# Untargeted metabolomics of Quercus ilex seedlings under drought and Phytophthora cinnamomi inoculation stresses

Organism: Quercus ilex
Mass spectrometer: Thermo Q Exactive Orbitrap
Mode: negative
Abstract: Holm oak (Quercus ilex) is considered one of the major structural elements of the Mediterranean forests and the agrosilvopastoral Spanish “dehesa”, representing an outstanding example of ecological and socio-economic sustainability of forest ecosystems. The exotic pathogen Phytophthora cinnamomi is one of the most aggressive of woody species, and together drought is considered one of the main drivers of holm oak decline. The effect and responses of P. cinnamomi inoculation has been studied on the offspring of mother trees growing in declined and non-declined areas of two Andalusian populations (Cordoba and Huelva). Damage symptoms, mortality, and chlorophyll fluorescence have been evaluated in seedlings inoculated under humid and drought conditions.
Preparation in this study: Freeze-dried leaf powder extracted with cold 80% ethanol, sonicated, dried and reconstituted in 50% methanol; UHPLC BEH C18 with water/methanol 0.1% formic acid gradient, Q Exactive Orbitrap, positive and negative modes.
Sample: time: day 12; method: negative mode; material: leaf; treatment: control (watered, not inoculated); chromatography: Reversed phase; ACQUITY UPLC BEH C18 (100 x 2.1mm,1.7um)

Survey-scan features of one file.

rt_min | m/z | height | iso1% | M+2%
6.96 | 631.2022 | 8.6e5 | 44 | -
6.96 | 527.2123 | 8.3e5 | 28 | -
6.96 | 549.1968 | 8.1e5 | 35 | -
6.96 | 597.2552 | 7.5e5 | - | -
6.97 | 271.0611 | 3.9e6 | 17 | -
6.97 | 533.2389 | 1.5e6 | 29 | -
6.97 | 373.1864 | 8.5e5 | - | -
6.97 | 647.2316 | 7.1e5 | - | -
6.97 | 429.2125 | 6.8e5 | - | -
6.97 | 403.1394 | 6.6e5 | - | -
6.99 | 509.1447 | 4.2e6 | 28 | -
6.99 | 443.1320 | 1.6e6 | - | -
6.99 | 535.1816 | 1.2e6 | - | -
6.99 | 489.1767 | 1.1e6 | - | -
6.99 | 545.1871 | 8.8e5 | - | -
6.99 | 603.1688 | 8.5e5 | - | -
6.99 | 593.2808 | 6.7e5 | - | -
6.99 | 615.2075 | 6.1e5 | 38 | -
6.99 | 561.2542 | 6.0e5 | - | -
7.00 | 539.1554 | 2.9e6 | 34 | -
7.00 | 551.2710 | 2.1e6 | 29 | -
7.00 | 481.2289 | 1.6e6 | 21 | -
7.00 | 529.2262 | 1.5e6 | 23 | -
7.00 | 597.1799 | 1.4e6 | 29 | -
7.00 | 551.1750 | 9.2e5 | - | -
7.00 | 475.1819 | 8.1e5 | 23 | -
7.00 | 619.2587 | 7.9e5 | - | -
7.00 | 549.2169 | 6.9e5 | - | -
7.01 | 461.2028 | 4.8e6 | 24 | -
7.01 | 535.2027 | 4.3e6 | 24 | -
7.01 | 424.2996 | 1.7e6 | 18 | -
7.01 | 559.1796 | 1.7e6 | 29 | -
7.01 | 333.1090 | 1.6e6 | - | -
7.01 | 511.1808 | 1.1e6 | - | -
7.01 | 603.1908 | 1.1e6 | - | -
7.01 | 589.2477 | 1.0e6 | - | -
7.01 | 711.3957 | 1.0e6 | - | -
7.01 | 643.1830 | 6.7e5 | - | -
7.01 | 497.1798 | 6.4e5 | - | -
7.03 | 481.2080 | 3.8e6 | 27 | -
7.03 | 489.2319 | 2.5e6 | 24 | -
7.03 | 939.6419 | 2.1e6 | 64 | 37
7.03 | 1017.6581 | 1.9e6 | 61 | -
7.03 | 1001.6423 | 9.3e5 | 41 | -
7.03 | 657.2763 | 7.7e5 | - | -
7.03 | 1021.6012 | 7.4e5 | - | -
7.03 | 248.9495 | 6.4e5 | - | -
7.03 | 105.5203 | 6.2e5 | - | -
7.03 | 581.3175 | 5.4e5 | - | -
7.04 | 537.2341 | 2.8e6 | 30 | -
7.04 | 479.1924 | 1.1e6 | - | -
7.04 | 1035.6167 | 1.1e6 | 53 | -
7.04 | 567.2655 | 1.0e6 | 27 | -
7.04 | 551.2137 | 7.1e5 | - | -
7.04 | 687.3230 | 7.0e5 | - | -
7.04 | 493.2073 | 6.9e5 | - | -
7.04 | 707.1225 | 5.5e5 | - | -
7.05 | 569.3539 | 3.7e6 | 31 | -
7.05 | 617.2423 | 1.8e6 | - | -
7.05 | 637.3414 | 1.5e6 | 27 | -
7.05 | 809.3021 | 1.5e6 | 48 | -
7.05 | 567.1714 | 1.3e6 | 39 | -
7.05 | 545.2215 | 1.1e6 | 26 | -
7.05 | 445.2082 | 7.7e5 | - | -
7.05 | 513.1961 | 6.6e5 | - | -
7.05 | 581.2606 | 5.5e5 | - | -
7.07 | 653.1509 | 4.1e6 | 33 | -
7.07 | 433.2077 | 2.3e6 | 25 | -
7.07 | 567.2443 | 1.9e6 | 32 | -
7.07 | 489.1978 | 1.7e6 | - | -
7.07 | 183.1024 | 1.6e6 | - | -
7.07 | 571.1797 | 1.3e6 | 28 | -
7.07 | 473.2021 | 1.2e6 | 21 | -
7.07 | 463.2187 | 1.1e6 | - | -
7.07 | 509.2417 | 1.0e6 | - | -
7.07 | 511.2395 | 8.5e5 | - | -
7.07 | 509.1798 | 7.0e5 | - | -
7.07 | 563.2321 | 6.5e5 | - | -
7.07 | 613.2288 | 6.4e5 | - | -
7.07 | 413.2672 | 6.0e5 | - | -
7.07 | 405.2128 | 5.3e5 | - | -
7.07 | 629.2806 | 5.0e5 | - | -
7.08 | 607.2029 | 4.9e6 | 35 | -
7.08 | 419.2285 | 3.9e6 | 20 | -
7.08 | 487.2174 | 3.0e6 | 24 | -
7.08 | 475.2183 | 2.0e6 | 24 | -
7.08 | 435.2242 | 2.0e6 | - | -
7.08 | 637.2477 | 1.7e6 | - | -
7.08 | 429.1762 | 1.6e6 | 24 | -
7.08 | 495.2083 | 1.5e6 | - | -
7.08 | 531.1139 | 1.4e6 | - | -
7.08 | 503.2120 | 9.9e5 | - | -
7.08 | 767.1436 | 9.4e5 | - | -
7.08 | 675.1898 | 9.3e5 | - | -
7.08 | 561.1968 | 8.5e5 | - | -
7.08 | 495.2443 | 7.5e5 | - | -
7.08 | 605.1521 | 5.6e5 | - | -
7.10 | 223.1338 | 2.6e6 | - | -
7.10 | 481.1709 | 1.9e6 | 30 | -
7.10 | 289.1057 | 1.4e6 | - | -
7.10 | 365.1002 | 9.8e5 | - | -
7.10 | 535.2547 | 8.2e5 | - | -
7.10 | 185.1182 | 6.6e5 | - | -
7.11 | 623.1401 | 4.5e6 | 32 | 11
7.11 | 519.2438 | 2.3e6 | 27 | -
7.11 | 475.1244 | 1.5e6 | 21 | -
7.11 | 435.1293 | 1.4e6 | - | -
7.11 | 335.1110 | 1.3e6 | - | -
7.11 | 737.1329 | 1.2e6 | - | -
7.11 | 417.2128 | 7.1e5 | 27 | -
7.11 | 503.1169 | 7.0e5 | - | -
7.11 | 487.1456 | 6.8e5 | - | -
7.12 | 583.1663 | 3.9e6 | 31 | -
7.12 | 431.1918 | 3.6e6 | 23 | -
7.12 | 387.0695 | 2.5e6 | 17 | -
7.12 | 529.1689 | 2.3e6 | 26 | -
7.12 | 559.2183 | 1.6e6 | - | -
7.12 | 497.1654 | 1.6e6 | - | -
7.12 | 467.1687 | 1.2e6 | 26 | 29
7.12 | 485.1663 | 1.2e6 | 35 | -
7.12 | 749.2440 | 7.8e5 | - | -
7.12 | 567.2079 | 7.7e5 | - | -
7.12 | 651.1544 | 6.8e5 | - | -
7.12 | 549.1275 | 5.3e5 | - | -
7.14 | 597.2548 | 1.2e6 | 33 | -
7.14 | 643.1657 | 1.1e6 | - | -
7.14 | 435.0931 | 1.0e6 | - | -
7.14 | 493.2290 | 8.0e5 | - | -
7.14 | 563.1434 | 7.4e5 | 32 | -
7.14 | 579.3027 | 6.8e5 | - | -
7.14 | 613.1727 | 6.5e5 | - | -
7.14 | 517.2642 | 5.7e5 | - | -
7.14 | 565.2493 | 5.7e5 | - | -
7.15 | 593.1297 | 3.7e6 | - | -
7.15 | 577.2863 | 3.3e6 | 28 | -
7.15 | 452.1674 | 2.5e6 | - | -
7.15 | 501.1977 | 2.4e6 | 21 | -
7.15 | 112.9815 | 2.3e6 | - | -
7.15 | 627.2653 | 1.3e6 | 32 | -
7.15 | 405.1764 | 9.8e5 | - | -
7.15 | 517.2285 | 9.6e5 | 34 | -
7.15 | 473.1638 | 7.0e5 | - | -
7.15 | 565.2282 | 6.7e5 | - | -
7.15 | 415.1608 | 6.5e5 | - | -
7.15 | 603.2653 | 6.1e5 | - | -
7.15 | 619.2601 | 5.8e5 | - | -
7.15 | 637.1896 | 5.2e5 | - | -
7.16 | 441.1375 | 4.8e6 | 19 | -
7.16 | 569.2023 | 4.0e6 | 36 | -
7.16 | 463.2550 | 3.2e6 | 26 | -
7.16 | 575.2705 | 1.8e6 | 34 | -
7.16 | 613.2860 | 1.6e6 | 36 | -
7.16 | 537.1971 | 1.0e6 | - | -
7.16 | 455.2133 | 9.6e5 | - | -
7.16 | 581.1868 | 9.1e5 | - | -
7.16 | 795.2861 | 7.1e5 | 60 | -
7.16 | 655.2809 | 6.5e5 | - | -
7.16 | 197.9630 | 6.2e5 | - | -
7.16 | 643.2570 | 5.5e5 | - | -
7.18 | 543.2077 | 3.0e6 | 26 | -
7.18 | 727.2577 | 1.7e6 | 43 | -
7.18 | 573.2183 | 1.4e6 | - | -
7.18 | 809.3021 | 1.3e6 | 56 | -
7.18 | 611.1950 | 1.2e6 | - | -
7.18 | 463.2189 | 1.1e6 | 29 | 41
7.18 | 568.3415 | 9.5e5 | - | -
7.18 | 507.2444 | 5.2e5 | - | -
7.18 | 757.2463 | 5.0e5 | - | -
7.18 | 531.2058 | 4.9e5 | - | -
7.19 | 445.2075 | 3.8e6 | 20 | -
7.19 | 463.1245 | 2.5e6 | - | -
7.19 | 543.1844 | 1.8e6 | 25 | -
7.19 | 487.2165 | 1.4e6 | - | -
7.19 | 236.0960 | 1.3e6 | - | -
7.19 | 577.1588 | 1.0e6 | 27 | -
7.19 | 411.1657 | 9.5e5 | - | -
7.19 | 577.1174 | 9.2e5 | - | -
7.19 | 675.3587 | 8.0e5 | - | -
7.19 | 481.1853 | 7.9e5 | - | -
7.19 | 509.2599 | 5.8e5 | - | -
7.19 | 627.1883 | 5.7e5 | - | -
7.19 | 505.1720 | 5.0e5 | - | -
7.20 | 603.1902 | 5.2e6 | 24 | -
7.20 | 575.1952 | 4.9e6 | 28 | -
7.20 | 503.2134 | 3.9e6 | 26 | -
7.20 | 511.2176 | 1.8e6 | 30 | -
7.20 | 152.9780 | 1.7e6 | - | -
7.20 | 619.3331 | 1.5e6 | 35 | -
7.20 | 571.2001 | 1.1e6 | - | -
7.20 | 587.1741 | 1.1e6 | - | -
7.20 | 496.2088 | 9.5e5 | - | -
7.20 | 531.1133 | 9.3e5 | - | -
7.20 | 201.1131 | 9.3e5 | - | -
7.20 | 683.2311 | 7.4e5 | - | -
7.20 | 479.2133 | 6.9e5 | - | -
7.20 | 539.2126 | 5.5e5 | - | -
7.20 | 621.1489 | 5.5e5 | - | -
7.22 | 589.2493 | 2.3e6 | 26 | -
7.22 | 657.2369 | 8.0e5 | - | -
7.22 | 641.2815 | 7.7e5 | - | -
7.22 | 457.2075 | 5.7e5 | - | -
7.23 | 643.1656 | 1.3e6 | 32 | -
7.23 | 659.3643 | 1.1e6 | - | -
7.23 | 647.2329 | 5.4e5 | - | -
7.23 | 533.2389 | 5.3e5 | - | -
7.23 | 537.1609 | 5.0e5 | - | -
7.23 | 615.2080 | 4.9e5 | - | -
7.25 | 525.2335 | 3.9e6 | 29 | -
7.25 | 555.2233 | 3.9e6 | 37 | 10
7.25 | 589.2112 | 2.4e6 | 31 | -
7.25 | 475.2181 | 2.0e6 | 17 | -
7.25 | 533.2597 | 1.4e6 | 29 | -
7.25 | 669.2161 | 1.4e6 | 40 | -
7.25 | 195.0660 | 1.2e6 | - | -
7.25 | 223.1337 | 7.6e5 | - | -
7.25 | 583.2390 | 7.5e5 | - | -
7.26 | 629.1853 | 3.4e6 | 35 | -
7.26 | 505.2290 | 1.5e6 | 30 | -
7.26 | 611.2705 | 8.2e5 | 39 | -
7.26 | 469.2286 | 6.3e5 | - | -
7.26 | 573.1953 | 5.0e5 | - | -
7.27 | 545.2000 | 5.0e6 | 26 | -
7.27 | 407.3011 | 4.1e6 | 21 | -
7.27 | 567.3380 | 3.6e6 | - | -
7.27 | 483.2002 | 3.1e6 | 20 | -
7.27 | 110.9757 | 2.9e6 | - | -
7.27 | 579.1745 | 2.7e6 | 40 | -
7.27 | 595.2390 | 2.3e6 | 31 | -
7.27 | 635.3256 | 2.2e6 | - | -
7.27 | 527.2494 | 2.2e6 | 25 | -
7.27 | 575.2705 | 2.1e6 | 27 | -
7.27 | 441.1916 | 1.4e6 | 30 | -
7.27 | 565.1589 | 1.1e6 | - | -
7.27 | 601.3221 | 9.5e5 | - | -
7.27 | 613.1874 | 9.4e5 | - | -
7.27 | 248.9710 | 7.5e5 | - | -
7.27 | 615.2650 | 6.7e5 | - | -
7.27 | 501.2341 | 6.6e5 | - | -
7.27 | 575.3054 | 5.3e5 | 40 | -
7.27 | 631.3327 | 5.1e5 | - | -
7.27 | 725.2231 | 5.1e5 | - | -
7.27 | 441.2122 | 4.9e5 | - | -
7.29 | 593.1297 | 4.7e6 | 34 | -
7.29 | 535.2754 | 1.3e6 | 24 | -
7.29 | 599.2339 | 8.4e5 | - | -
7.29 | 565.2496 | 7.4e5 | 26 | -
7.29 | 615.3374 | 7.4e5 | - | -
7.29 | 535.1605 | 6.7e5 | - | -
7.29 | 639.1354 | 6.5e5 | - | -
7.29 | 209.1182 | 6.4e5 | - | -
7.29 | 441.2524 | 6.2e5 | - | -
7.29 | 411.1657 | 5.9e5 | - | -
7.30 | 549.2547 | 4.2e6 | 29 | -
7.30 | 571.2182 | 2.5e6 | 30 | -
7.30 | 520.9095 | 1.9e6 | 9 | -
7.30 | 593.2811 | 1.8e6 | 29 | -
7.30 | 617.2428 | 1.3e6 | 31 | -
7.30 | 509.2414 | 1.1e6 | 27 | -
7.30 | 707.1218 | 7.0e5 | - | -
7.31 | 91.0036 | 4.3e6 | - | -
7.31 | 513.2311 | 3.6e6 | 23 | -
7.31 | 415.1970 | 1.2e6 | - | -
7.31 | 483.1847 | 1.1e6 | 22 | -
7.31 | 266.9188 | 7.5e5 | - | -
7.33 | 257.0818 | 1.9e6 | - | -
7.33 | 371.0743 | 1.6e6 | - | -
7.33 | 477.1976 | 9.7e5 | - | -
7.33 | 731.2520 | 7.0e5 | - | -
7.33 | 515.2119 | 5.7e5 | - | -
7.33 | 609.2181 | 5.5e5 | 43 | -
7.34 | 663.2631 | 2.4e6 | 31 | -
7.34 | 459.2232 | 8.7e5 | 22 | -
7.34 | 623.1401 | 7.4e5 | 43 | -
7.34 | 693.2758 | 6.0e5 | - | -
7.36 | 551.2703 | 1.9e6 | 27 | -
7.36 | 524.1981 | 1.7e6 | 28 | -
7.36 | 659.3644 | 1.1e6 | 41 | -
7.36 | 573.1855 | 8.4e5 | - | -
7.36 | 167.1078 | 8.0e5 | - | -
7.36 | 619.2580 | 7.9e5 | - | -
7.36 | 615.2438 | 7.7e5 | - | -
7.36 | 91.4605 | 6.7e5 | - | -
7.36 | 615.3012 | 6.1e5 | 32 | -
7.36 | 606.1243 | 5.6e5 | - | -
7.36 | 527.2104 | 5.4e5 | - | -
7.37 | 593.1538 | 4.2e6 | 40 | -
7.37 | 643.1829 | 2.4e6 | 35 | -
7.37 | 579.1378 | 2.4e6 | 36 | 13
7.37 | 627.1663 | 1.5e6 | 28 | -
7.37 | 475.2885 | 1.5e6 | 24 | -
7.37 | 523.2172 | 7.0e5 | - | -
7.37 | 126.8042 | 6.9e5 | - | -
7.37 | 339.0926 | 6.9e5 | - | -
7.37 | 243.1599 | 5.3e5 | - | -
7.37 | 237.0613 | 5.1e5 | - | -
7.37 | 493.2466 | 4.9e5 | - | -
7.38 | 417.2126 | 2.7e6 | 21 | -
7.38 | 593.1870 | 1.8e6 | - | -
7.38 | 547.1821 | 1.2e6 | - | -
7.38 | 531.2429 | 1.0e6 | - | -
7.38 | 661.1741 | 6.8e5 | - | -
7.38 | 627.2972 | 6.6e5 | - | -
7.38 | 619.3329 | 5.9e5 | - | -
7.38 | 657.3485 | 5.8e5 | 39 | -
7.38 | 709.3795 | 5.0e5 | - | -
7.40 | 110.9756 | 3.2e6 | - | -
7.40 | 597.2911 | 2.5e6 | 30 | -
7.40 | 481.1845 | 2.2e6 | 22 | -
7.40 | 489.2341 | 1.8e6 | 27 | -
7.40 | 469.2286 | 1.6e6 | - | -
7.40 | 439.2370 | 8.0e5 | - | -
7.40 | 537.2164 | 5.7e5 | - | -
7.41 | 543.1846 | 4.0e6 | 21 | -
7.41 | 535.2756 | 3.4e6 | 29 | -
7.41 | 551.2129 | 3.0e6 | 34 | -
7.41 | 577.1591 | 2.2e6 | 33 | -
7.41 | 433.2075 | 1.7e6 | 20 | -
7.41 | 627.1884 | 1.6e6 | - | -
7.41 | 415.1608 | 1.5e6 | 26 | -
7.41 | 599.2126 | 1.5e6 | 27 | -
7.41 | 223.0974 | 1.2e6 | - | -
7.41 | 535.2018 | 1.1e6 | 24 | -
7.41 | 465.2705 | 8.8e5 | 31 | -
7.41 | 563.1431 | 8.5e5 | - | -
7.41 | 611.1718 | 8.3e5 | - | -
7.41 | 619.2000 | 7.3e5 | - | -
7.41 | 179.1076 | 6.5e5 | - | -
7.41 | 501.2341 | 6.5e5 | - | -
7.41 | 603.2428 | 6.3e5 | 33 | -
7.41 | 499.2545 | 5.5e5 | - | -
7.41 | 636.3292 | 5.4e5 | - | -
7.41 | 649.2465 | 5.3e5 | - | -
7.42 | 535.2542 | 3.5e6 | 28 | -
7.42 | 569.2235 | 5.7e5 | - | -
7.44 | 333.1374 | 3.7e6 | 18 | -
7.44 | 503.2132 | 2.4e6 | 25 | 64
7.44 | 613.2859 | 1.1e6 | - | -
7.44 | 653.3389 | 7.2e5 | - | -
7.44 | 583.2390 | 6.9e5 | - | -
7.44 | 149.0453 | 5.1e5 | - | -
7.45 | 461.2028 | 4.4e6 | 23 | -
7.45 | 565.1588 | 3.2e6 | 28 | -
7.45 | 629.2042 | 2.9e6 | 27 | 22
7.45 | 510.2179 | 2.8e6 | - | -
7.45 | 293.0876 | 1.8e6 | - | -
7.45 | 441.2525 | 1.3e6 | 22 | -
7.45 | 89.0243 | 1.1e6 | - | -
7.45 | 717.3698 | 1.0e6 | - | -
7.45 | 623.1867 | 8.3e5 | - | -
7.45 | 123.3093 | 6.8e5 | - | -
7.46 | 151.0399 | 2.1e6 | - | -
7.46 | 613.1874 | 2.0e6 | 28 | -
7.46 | 473.2729 | 1.7e6 | 29 | -
7.46 | 255.1599 | 1.1e6 | - | -
7.46 | 496.2086 | 8.6e5 | 50 | -
7.46 | 113.0243 | 8.3e5 | - | -
7.46 | 199.1337 | 5.4e5 | - | -
7.46 | 569.2594 | 5.2e5 | - | -
7.48 | 110.9757 | 3.3e6 | - | -
7.48 | 685.3795 | 2.7e6 | 34 | 13
7.48 | 112.9821 | 2.6e6 | - | -
7.48 | 373.1499 | 2.4e6 | 21 | -
7.48 | 581.2599 | 1.9e6 | 26 | -
7.48 | 633.3486 | 1.7e6 | - | -
7.48 | 291.1212 | 9.6e5 | - | -
7.48 | 441.1377 | 9.1e5 | - | -
7.48 | 619.2363 | 7.4e5 | - | -
7.48 | 491.1930 | 6.5e5 | - | -
7.48 | 459.1872 | 6.3e5 | - | -
7.49 | 91.0036 | 4.7e6 | - | -
7.49 | 253.1055 | 2.8e6 | - | -
7.49 | 637.3414 | 2.0e6 | 38 | -
7.49 | 411.0693 | 1.3e6 | - | -
7.49 | 321.0927 | 1.1e6 | - | -
7.49 | 565.2483 | 1.0e6 | - | -
7.49 | 671.2706 | 9.2e5 | 42 | -
7.49 | 549.2547 | 6.7e5 | - | -
7.49 | 577.2280 | 5.5e5 | - | -
7.50 | 639.2444 | 2.6e6 | 37 | -
7.50 | 655.3330 | 1.9e6 | 33 | -
7.50 | 463.2550 | 1.7e6 | 20 | -
7.50 | 531.2436 | 1.0e6 | 24 | -
7.50 | 509.2231 | 9.5e5 | - | -
7.50 | 297.0764 | 7.7e5 | - | -
7.50 | 593.1300 | 7.2e5 | - | -
7.50 | 419.1921 | 6.9e5 | - | -
7.50 | 487.2182 | 6.4e5 | 27 | -
7.50 | 539.2126 | 6.2e5 | 34 | -
7.52 | 115.9205 | 2.9e6 | - | -
7.52 | 505.2079 | 2.1e6 | 28 | -
7.52 | 553.2651 | 8.9e5 | - | -
7.52 | 228.1603 | 8.8e5 | - | -
7.52 | 613.3224 | 7.5e5 | - | -
7.53 | 627.2643 | 9.1e5 | - | -
7.53 | 615.3380 | 8.7e5 | - | -
7.53 | 473.2026 | 6.2e5 | - | -
7.53 | 569.2239 | 5.5e5 | - | -
7.53 | 443.1550 | 5.5e5 | - | -
7.55 | 521.2234 | 4.8e6 | 24 | -
7.55 | 645.2736 | 2.0e6 | 31 | -
